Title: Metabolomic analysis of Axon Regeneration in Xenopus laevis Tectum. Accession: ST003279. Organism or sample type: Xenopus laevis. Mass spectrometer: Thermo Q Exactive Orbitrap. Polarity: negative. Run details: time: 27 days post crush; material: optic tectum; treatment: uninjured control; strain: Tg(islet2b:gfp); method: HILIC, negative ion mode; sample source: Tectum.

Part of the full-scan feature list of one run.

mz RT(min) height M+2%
315.1160 2.91 4.7e3 -
87.7198 2.91 4.7e3 -
428.1217 2.91 4.3e3 -
506.7077 2.91 3.7e3 -
172.9406 2.91 3.4e3 -
156.8767 2.91 3.4e3 -
247.7898 2.91 3.4e3 -
124.9540 2.91 2.9e3 -
84.9894 2.93 3.1e4 -
224.9826 2.93 2.4e4 -
148.9516 2.93 1.9e4 -
208.9875 2.93 1.3e4 -
262.9762 2.93 1.2e4 -
789.4874 2.93 5.4e3 -
118.9914 2.93 5.1e3 -
87.7231 2.93 4.4e3 -
87.7245 2.93 2.9e3 -
345.9827 2.93 2.9e3 -
199.7986 2.98 6.5e3 -
160.8382 2.98 5.7e3 -
182.0219 2.98 2.8e3 -
231.0709 3.00 8.0e3 -
169.8344 3.00 5.8e3 -
159.8686 3.01 6.2e4 -
178.8149 3.01 5.9e4 -
255.8223 3.01 5.8e4 -
135.9701 3.01 5.7e4 -
200.8051 3.01 5.5e4 -
186.0014 3.01 5.5e4 -
128.9586 3.01 5.4e4 -
180.9725 3.01 4.7e4 -
257.8195 3.01 4.7e4 -
176.8167 3.01 4.7e4 -
203.7987 3.01 4.7e4 -
345.1837 3.01 4.6e4 -
142.8957 3.01 4.6e4 -
300.0971 3.01 4.5e4 -
189.9311 3.01 4.4e4 -
172.8672 3.01 4.2e4 -
214.8797 3.01 4.2e4 -
144.9909 3.01 3.9e4 -
191.8547 3.01 3.9e4 -
125.8981 3.01 3.9e4 -
146.9378 3.01 3.5e4 -
314.1126 3.01 3.4e4 -
220.8140 3.01 3.4e4 -
309.9587 3.01 3.3e4 -
206.0125 3.01 3.3e4 -
224.8034 3.01 3.3e4 -
194.9882 3.01 3.2e4 -
248.9606 3.01 2.9e4 -
182.8962 3.01 2.8e4 -
177.8648 3.01 2.8e4 -
232.1090 3.01 2.8e4 -
439.6847 3.01 2.7e4 -
105.9593 3.01 2.7e4 -
222.8296 3.01 2.6e4 -
231.9316 3.01 2.6e4 -
250.1118 3.01 2.5e4 -
441.6817 3.01 2.5e4 -
185.8652 3.01 2.5e4 -
219.8551 3.01 2.4e4 -
298.0966 3.01 2.4e4 -
321.1030 3.01 2.2e4 -
129.9748 3.01 2.2e4 -
270.0654 3.01 2.1e4 -
294.9824 3.01 2.1e4 -
284.0811 3.01 2.1e4 -
249.0995 3.01 2.0e4 -
392.1926 3.01 2.0e4 -
236.0959 3.01 2.0e4 -
126.9349 3.01 2.0e4 -
244.8068 3.01 2.0e4 -
277.1309 3.01 2.0e4 -
159.8781 3.01 1.9e4 -
192.9285 3.01 1.8e4 -
287.0782 3.01 1.8e4 -
162.9021 3.01 1.8e4 59
182.9881 3.01 1.8e4 -
138.0046 3.01 1.8e4 -
179.9022 3.01 1.7e4 -
259.8164 3.01 1.6e4 -
245.9474 3.01 1.5e4 -
178.8797 3.01 1.5e4 -
258.9161 3.01 1.5e4 -
179.8414 3.01 1.5e4 -
177.8442 3.01 1.4e4 -
219.0905 3.01 1.4e4 -
443.6786 3.01 1.4e4 -
226.8015 3.01 1.4e4 -
121.0033 3.01 1.4e4 -
114.0163 3.01 1.4e4 -
105.0182 3.01 1.4e4 -
318.0874 3.01 1.4e4 -
180.8130 3.01 1.4e4 -
169.8733 3.01 1.3e4 -
146.9651 3.01 1.3e4 -
126.8800 3.01 1.3e4 -
188.9327 3.01 1.3e4 -
171.8703 3.01 1.3e4 -
594.3225 3.01 1.2e4 -
141.8672 3.01 1.2e4 -
204.9437 3.01 1.2e4 -
249.9419 3.01 1.2e4 -
118.0135 3.01 1.2e4 -
190.0037 3.01 1.1e4 -
180.8117 3.01 1.1e4 -
222.8112 3.01 1.1e4 -
216.8768 3.01 1.1e4 -
119.9459 3.01 1.1e4 -
293.0896 3.01 1.0e4 -
128.8771 3.01 1.0e4 -
203.8441 3.01 1.0e4 -
236.0807 3.01 1.0e4 -
163.8463 3.01 1.0e4 -
329.1317 3.01 9.8e3 -
161.8750 3.01 9.7e3 -
143.8642 3.01 9.7e3 -
257.0467 3.01 9.7e3 -
208.8265 3.01 9.4e3 -
224.0773 3.01 9.3e3 -
248.8871 3.01 9.2e3 -
252.1089 3.01 9.2e3 -
408.1795 3.01 8.9e3 -
300.0315 3.01 8.4e3 -
223.8493 3.01 8.3e3 -
146.9074 3.01 8.3e3 -
181.8993 3.01 8.0e3 -
117.0182 3.01 7.6e3 -
284.7439 3.01 7.4e3 -
296.9816 3.01 7.3e3 -
248.8025 3.01 7.3e3 -
126.9040 3.01 7.1e3 -
194.9238 3.01 7.0e3 -
145.9408 3.01 6.9e3 -
232.7642 3.01 6.7e3 -
286.7412 3.01 6.7e3 -
131.0353 3.01 6.6e3 -
211.8306 3.01 6.5e3 -
433.2361 3.01 6.3e3 -
226.9783 3.01 6.3e3 -
272.0625 3.01 6.2e3 -
115.0026 3.01 6.1e3 -
238.8583 3.01 6.1e3 -
228.7986 3.01 6.0e3 -
211.8056 3.01 6.0e3 -
238.0929 3.01 5.8e3 -
252.0142 3.01 5.8e3 -
243.7957 3.01 5.7e3 -
213.8026 3.01 5.7e3 -
267.9532 3.01 5.6e3 -
230.7662 3.01 5.6e3 -
217.8653 3.01 5.6e3 -
409.1919 3.01 5.4e3 -
231.9838 3.01 5.4e3 -
287.1517 3.01 5.4e3 -
277.8214 3.01 5.1e3 -
179.8404 3.01 4.7e3 -
140.9119 3.01 4.7e3 -
135.0749 3.01 4.5e3 -
87.7238 3.01 4.5e3 -
71.5204 3.01 4.4e3 -
789.4777 3.01 4.4e3 -
415.6473 3.01 4.3e3 -
350.0079 3.01 4.3e3 -
121.9120 3.01 4.3e3 -
419.2207 3.01 4.1e3 -
484.2643 3.01 4.0e3 -
98.9479 3.01 4.0e3 -
265.7502 3.01 4.0e3 -
138.0187 3.01 3.9e3 -
144.0558 3.01 3.8e3 -
423.2228 3.01 3.7e3 -
486.0686 3.01 3.5e3 -
348.0106 3.01 3.4e3 -
504.7112 3.01 3.4e3 -
332.1231 3.01 3.2e3 -
196.8524 3.01 3.2e3 -
454.6768 3.01 3.2e3 -
91.8757 3.01 3.2e3 -
165.9022 3.03 3.5e3 -
198.8079 3.05 3.8e4 -
130.9915 3.05 4.3e3 -
82.9706 3.07 5.5e4 -
142.8957 3.07 2.4e4 -
112.9866 3.08 1.6e4 -
87.7249 3.08 2.7e3 -
84.9499 3.14 4.3e4 -
190.9279 3.14 3.8e4 -
173.0844 3.15 3.4e4 -
113.9879 3.15 3.1e4 -
186.0014 3.15 1.3e4 -
156.0558 3.15 1.3e4 -
195.8053 3.15 7.1e3 -
164.8356 3.17 4.9e4 -
314.7293 3.20 7.2e3 -
269.7463 3.20 4.7e3 -
136.8641 3.20 3.3e3 -
187.8389 3.20 2.7e3 -
87.7241 3.22 5.6e3 -
